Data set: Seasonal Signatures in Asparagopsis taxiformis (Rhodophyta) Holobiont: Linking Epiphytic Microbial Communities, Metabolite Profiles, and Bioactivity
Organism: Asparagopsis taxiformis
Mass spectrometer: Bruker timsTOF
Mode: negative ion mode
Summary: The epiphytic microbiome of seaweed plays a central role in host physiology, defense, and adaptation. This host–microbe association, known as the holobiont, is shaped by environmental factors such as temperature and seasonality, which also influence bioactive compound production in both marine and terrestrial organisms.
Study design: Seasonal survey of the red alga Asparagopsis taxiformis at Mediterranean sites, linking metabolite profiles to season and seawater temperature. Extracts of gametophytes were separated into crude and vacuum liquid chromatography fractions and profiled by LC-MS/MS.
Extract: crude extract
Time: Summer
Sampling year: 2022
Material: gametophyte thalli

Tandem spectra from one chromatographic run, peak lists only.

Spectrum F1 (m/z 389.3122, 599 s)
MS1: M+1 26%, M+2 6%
Ion m/z  Abund [%]
329.292  100

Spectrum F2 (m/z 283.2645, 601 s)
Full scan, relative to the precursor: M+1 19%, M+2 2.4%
Ion m/z  Abund [%]
114.286  1
283.265  100

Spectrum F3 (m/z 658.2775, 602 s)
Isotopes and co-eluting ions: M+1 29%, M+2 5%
Ion m/z  Abund [%]
284.257  97
284.262  97
489.255  100

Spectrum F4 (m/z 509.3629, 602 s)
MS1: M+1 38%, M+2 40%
Ion m/z  Abund [%]
433.261  100

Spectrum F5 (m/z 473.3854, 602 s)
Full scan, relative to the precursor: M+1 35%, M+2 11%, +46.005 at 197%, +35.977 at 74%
Ion m/z  Abund [%]
219.088  21
457.346  16
457.359  12
473.389  100

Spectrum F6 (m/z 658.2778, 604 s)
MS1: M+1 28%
Ion m/z  Abund [%]
284.259  78
312.292  100
313.293  42
391.025  48

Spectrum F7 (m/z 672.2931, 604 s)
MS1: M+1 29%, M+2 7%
Ion m/z  Abund [%]
255.239  29
284.258  100
285.263  26
428.238  33
448.244  58
468.252  27
611.332  47

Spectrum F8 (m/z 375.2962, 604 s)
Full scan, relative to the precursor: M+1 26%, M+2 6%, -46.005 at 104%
Ion m/z  Abund [%]
115.076  100

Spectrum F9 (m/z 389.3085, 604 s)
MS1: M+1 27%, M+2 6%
Ion m/z  Abund [%]
329.285  100

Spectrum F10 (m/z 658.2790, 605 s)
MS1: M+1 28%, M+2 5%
Ion m/z  Abund [%]
284.256  89
312.292  100
594.317  65
611.336  43
612.336  58

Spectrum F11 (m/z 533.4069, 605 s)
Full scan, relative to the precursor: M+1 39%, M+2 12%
Ion m/z  Abund [%]
126.904  5
362.388  3
473.386  100
474.390  45
475.395  6

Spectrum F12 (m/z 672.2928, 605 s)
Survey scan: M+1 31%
Ion m/z  Abund [%]
126.905  17
284.261  100
285.262  23
428.239  17
534.359  18
593.318  19

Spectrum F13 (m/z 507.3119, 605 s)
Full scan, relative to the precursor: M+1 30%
Ion m/z  Abund [%]
507.315  100

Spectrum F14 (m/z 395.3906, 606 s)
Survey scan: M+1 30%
Ion m/z  Abund [%]
395.390  100

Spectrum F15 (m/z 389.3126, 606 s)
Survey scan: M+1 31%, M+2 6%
Ion m/z  Abund [%]
329.286  100

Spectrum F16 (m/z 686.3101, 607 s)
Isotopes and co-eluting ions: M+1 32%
Ion m/z  Abund [%]
126.906  48
296.257  35
641.573  100
684.512  33

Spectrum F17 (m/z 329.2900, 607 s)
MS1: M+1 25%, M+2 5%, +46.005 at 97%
Ion m/z  Abund [%]
283.263  4
284.269  3
311.280  8
313.257  6
329.288  100

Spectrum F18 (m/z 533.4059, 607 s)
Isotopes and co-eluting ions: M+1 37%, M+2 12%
Ion m/z  Abund [%]
126.904  3
457.354  5
472.345  4
473.386  100
474.359  5
474.388  43
475.385  4

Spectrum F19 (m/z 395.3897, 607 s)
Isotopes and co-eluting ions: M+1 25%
Ion m/z  Abund [%]
395.389  100

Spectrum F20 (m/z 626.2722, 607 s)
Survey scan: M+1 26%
Ion m/z  Abund [%]
112.987  10
118.993  50
162.983  100
284.261  38
295.268  11

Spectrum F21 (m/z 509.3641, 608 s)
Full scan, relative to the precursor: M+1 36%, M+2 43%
Ion m/z  Abund [%]
508.314  100

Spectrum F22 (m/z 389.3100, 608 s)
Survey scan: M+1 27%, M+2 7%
Ion m/z  Abund [%]
329.288  100

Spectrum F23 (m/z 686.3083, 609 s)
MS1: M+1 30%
Ion m/z  Abund [%]
312.294  52
496.286  30
641.573  100
642.578  70

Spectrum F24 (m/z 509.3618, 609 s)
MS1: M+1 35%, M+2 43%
Ion m/z  Abund [%]
126.904  100
433.268  87

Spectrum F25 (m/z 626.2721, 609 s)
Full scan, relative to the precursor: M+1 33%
Ion m/z  Abund [%]
118.993  55
162.983  100
284.259  49
295.267  17

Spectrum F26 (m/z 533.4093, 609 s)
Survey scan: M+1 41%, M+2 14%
Ion m/z  Abund [%]
126.906  6
473.385  100
474.389  32
475.385  9

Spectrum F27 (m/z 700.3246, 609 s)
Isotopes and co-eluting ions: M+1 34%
Ion m/z  Abund [%]
312.292  71
313.292  19
380.332  11
516.286  19
631.962  19
641.519  12
641.571  100
642.565  48

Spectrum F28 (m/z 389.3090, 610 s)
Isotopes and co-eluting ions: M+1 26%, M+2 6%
Ion m/z  Abund [%]
329.288  100

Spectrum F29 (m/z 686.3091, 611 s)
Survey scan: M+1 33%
Ion m/z  Abund [%]
278.245  21
312.289  20
508.261  20
641.579  100
642.572  51

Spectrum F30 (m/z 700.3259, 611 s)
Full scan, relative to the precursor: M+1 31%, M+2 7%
Ion m/z  Abund [%]
227.200  10
284.997  11
312.292  100
313.293  29
476.284  15
496.281  22
641.572  89
642.577  51
